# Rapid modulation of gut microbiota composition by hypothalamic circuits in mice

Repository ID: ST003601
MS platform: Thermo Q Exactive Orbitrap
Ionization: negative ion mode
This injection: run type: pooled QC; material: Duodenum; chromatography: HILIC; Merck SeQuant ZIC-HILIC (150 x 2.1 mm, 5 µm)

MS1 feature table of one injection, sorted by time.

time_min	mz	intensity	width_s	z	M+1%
7.17	227.007	1.3e5	36	-	-
7.17	218.966	1.1e5	75	-	-
7.17	433.236	9.7e4	23	-	-
7.17	292.031	8.3e4	16	-	-
7.17	244.985	8.1e4	69	-	-
7.17	437.267	7.7e4	26	-	-
7.17	109.042	7.4e4	36	-	-
7.17	114.991	6.2e4	36	-	-
7.17	885.551	6.0e4	19	-	-
7.17	295.031	4.3e4	13	-	-
7.22	85.030	5.3e5	52	-	-
7.22	297.046	5.2e5	39	-	-
7.22	147.031	1.9e5	42	-	-
7.22	135.020	1.9e5	55	-	-
7.22	169.052	1.8e5	62	-	-
7.22	83.014	1.7e5	49	-	-
7.22	133.021	1.3e5	23	-	-
7.22	215.003	1.1e5	13	-	-
7.22	112.013	6.6e4	36	-	-
7.22	319.967	6.4e4	13	-	-
7.22	118.905	6.4e4	33	-	-
7.22	63.992	5.1e4	13	-	-
7.22	136.053	4.9e4	36	-	-
7.22	161.010	4.4e4	29	-	-
7.28	178.816	8.9e5	10	-	-
7.28	128.934	8.8e5	46	-	-
7.28	176.818	5.7e5	10	-	-
7.28	220.767	5.6e5	10	-	-
7.28	834.529	3.8e5	10	1	56
7.28	328.224	3.3e5	13	1	20
7.28	541.265	2.5e5	10	-	-
7.28	418.027	1.3e5	13	-	-
7.28	131.073	1.1e5	81	-	-
7.28	137.026	1.0e5	23	-	-
7.28	137.037	7.1e4	62	-	-
7.28	146.019	5.9e4	52	-	-
7.28	156.006	5.8e4	36	-	-
7.28	100.935	4.8e4	36	-	-
7.28	106.024	4.1e4	36	-	-
7.33	126.924	6.6e5	13	-	-
7.33	124.926	6.4e5	13	-	-
7.33	254.933	6.0e5	13	-	-
7.33	252.935	5.5e5	13	-	-
7.33	182.983	2.8e5	36	-	-
7.33	214.058	2.1e5	23	-	-
7.33	300.009	1.3e5	13	-	-
7.33	592.364	1.3e5	19	2	46
7.33	289.616	1.2e5	13	-	-
7.33	194.989	1.2e5	39	-	-
7.33	812.542	1.1e5	19	-	-
7.33	177.042	8.1e4	33	-	-
7.33	158.992	7.6e4	65	-	-
7.33	189.036	7.3e4	26	-	-
7.33	112.991	7.2e4	23	-	-
7.33	116.908	7.2e4	33	-	-
7.33	115.041	6.8e4	68	-	-
7.33	150.036	5.1e4	62	-	-
7.33	212.980	4.3e4	23	-	-
7.33	159.032	3.8e4	26	-	-
7.38	303.050	8.4e5	13	-	-
7.38	330.069	7.1e5	13	-	-
7.38	488.101	6.9e5	13	-	-
7.38	142.993	3.1e5	10	-	-
7.38	305.047	2.6e5	13	-	-
7.38	249.007	2.4e5	16	-	-
7.38	241.980	2.2e5	20	-	-
7.38	152.987	2.1e5	16	-	-
7.38	236.971	1.5e5	13	-	-
7.38	302.007	8.8e4	13	-	-
7.38	78.917	8.5e4	19	-	-
7.38	91.017	7.1e4	13	-	-
7.38	172.099	5.1e4	29	-	-
7.38	127.941	5.0e4	33	-	-
7.38	338.055	4.0e4	36	-	-
7.38	183.054	3.8e4	29	-	-
7.44	178.978	4.4e5	49	-	-
7.44	277.155	4.0e5	10	-	-
7.44	254.982	2.6e5	13	-	-
7.44	144.925	1.5e5	42	-	-
7.44	82.961	1.4e5	13	-	-
7.44	758.501	7.1e4	13	-	-
7.44	182.047	6.2e4	36	-	-
7.44	90.986	5.7e4	36	-	-
7.44	160.898	3.4e4	23	-	-
7.49	266.088	6.0e5	13	-	-
7.49	503.178	5.2e5	13	1	27
7.49	283.078	4.4e5	13	-	-
7.49	90.981	2.8e5	52	-	-
7.49	160.045	2.7e5	65	-	-
7.49	210.045	1.4e5	13	-	-
7.49	193.072	6.4e4	23	-	-
7.49	133.052	5.3e4	29	-	-
7.55	325.108	8.2e5	10	-	-
7.55	207.995	4.4e5	13	-	-
7.55	213.008	2.5e5	10	-	-
7.55	277.065	2.1e5	13	-	-
7.55	256.059	1.8e5	13	-	-
7.55	674.324	1.6e5	13	-	-
7.55	155.000	1.6e5	55	-	-
7.55	489.140	1.5e5	16	-	-
7.55	138.021	1.1e5	59	-	-
7.55	103.005	9.9e4	59	-	-
7.55	187.943	7.4e4	26	-	-
7.55	82.946	6.9e4	62	-	-
7.55	84.010	6.7e4	55	-	-
7.55	242.052	5.7e4	13	-	-
7.55	228.902	4.3e4	33	-	-
7.60	225.008	7.4e5	10	1	9
7.60	86.000	6.7e5	58	-	-
7.60	320.960	4.9e5	46	-	-
7.60	144.993	3.9e5	65	-	-
7.60	187.039	3.5e5	13	-	-
7.60	360.196	1.8e5	13	-	-
7.60	133.021	1.5e5	36	-	-
7.60	61.986	1.4e5	55	-	-
7.60	263.040	1.1e5	29	-	-
7.60	100.005	1.0e5	52	-	-
7.60	72.993	1.0e5	42	-	-
7.60	182.978	1.0e5	29	-	-
7.60	192.024	1.0e5	33	-	-
7.60	127.016	9.4e4	62	-	-
7.60	126.021	7.9e4	33	-	-
7.60	96.961	7.2e4	39	-	-
7.60	168.982	6.6e4	33	-	-
7.60	354.921	6.5e4	33	-	-
7.60	255.012	6.4e4	36	-	-
7.60	84.944	6.3e4	55	-	-
7.60	164.048	6.3e4	33	-	-
7.60	165.032	6.2e4	36	-	-
7.60	63.505	6.2e4	36	-	-
7.60	146.047	5.3e4	33	-	-
7.60	134.896	5.2e4	33	-	-
7.60	126.906	5.1e4	39	-	-
7.60	220.963	4.3e4	33	-	-
7.66	318.963	8.9e5	39	-	-
7.66	595.289	6.9e5	10	-	-
7.66	180.035	6.7e5	13	-	-
7.66	498.289	3.9e5	16	1	25
7.66	210.984	2.8e5	58	-	-
7.66	413.277	2.1e5	26	-	-
7.66	421.183	2.0e5	10	-	-
7.66	79.957	1.6e5	10	-	-
7.66	96.010	1.3e5	55	-	-
7.66	340.225	1.2e5	16	-	-
7.66	130.024	1.1e5	36	-	-
7.66	311.168	3.7e4	26	-	-
7.66	140.982	3.4e4	13	-	-
7.71	281.051	9.1e5	29	1	12
7.71	112.989	8.1e5	49	-	-
7.71	136.864	6.8e5	36	-	-
7.71	208.986	6.3e5	36	-	-
7.71	71.014	5.6e5	13	-	-
7.71	261.127	4.8e5	13	-	-
7.71	227.141	4.2e5	13	-	-
7.71	82.972	3.9e5	36	-	-
7.71	66.010	2.2e5	46	-	-
7.71	365.036	1.7e5	26	-	-
7.71	250.003	1.6e5	20	-	-
7.71	279.036	1.4e5	26	-	-
7.71	287.008	1.3e5	26	-	-
7.71	155.875	1.2e5	32	-	-
7.71	138.861	9.3e4	32	-	-
7.71	766.542	9.1e4	33	-	-
7.71	157.873	4.9e4	32	-	-
7.76	174.964	6.2e5	13	-	-
7.76	175.013	5.3e5	16	-	-
7.76	204.125	4.4e5	16	-	-
7.76	239.078	3.1e5	13	-	-
7.76	321.046	3.0e5	19	-	-
7.76	276.036	2.7e5	23	-	-
7.76	73.030	1.5e5	55	-	-
7.76	274.950	1.4e5	16	-	-
7.76	127.005	1.2e5	26	-	-
7.76	166.016	7.7e4	36	-	-
7.76	93.010	7.2e4	26	-	-
7.76	287.001	6.9e4	20	-	-
7.76	279.233	6.1e4	62	-	-
7.82	302.968	7.9e5	13	-	-
7.82	87.009	7.7e5	26	-	-
7.82	304.965	5.8e5	13	-	-
7.82	690.319	5.0e5	16	-	-
7.82	355.009	3.9e5	16	-	-
7.82	245.984	3.2e5	23	-	-
7.82	91.990	2.8e5	16	-	-
7.82	182.998	2.2e5	55	-	-
7.82	338.926	2.2e5	16	-	-
7.82	113.026	1.7e5	26	-	-
7.82	336.929	1.6e5	16	-	-
7.82	321.024	1.2e5	13	-	-
7.82	296.981	1.1e5	23	-	-
7.82	124.016	6.6e4	55	-	-
7.87	243.062	7.7e5	13	-	-
7.87	122.026	5.0e4	52	-	-
7.87	138.972	4.4e4	23	-	-
7.93	195.052	7.6e5	20	1	14
7.93	71.014	6.5e5	16	-	-
7.93	83.026	2.8e5	59	-	-
7.93	91.028	2.8e5	59	-	-
7.93	207.052	2.7e5	16	-	-
7.93	197.013	1.8e5	36	-	-
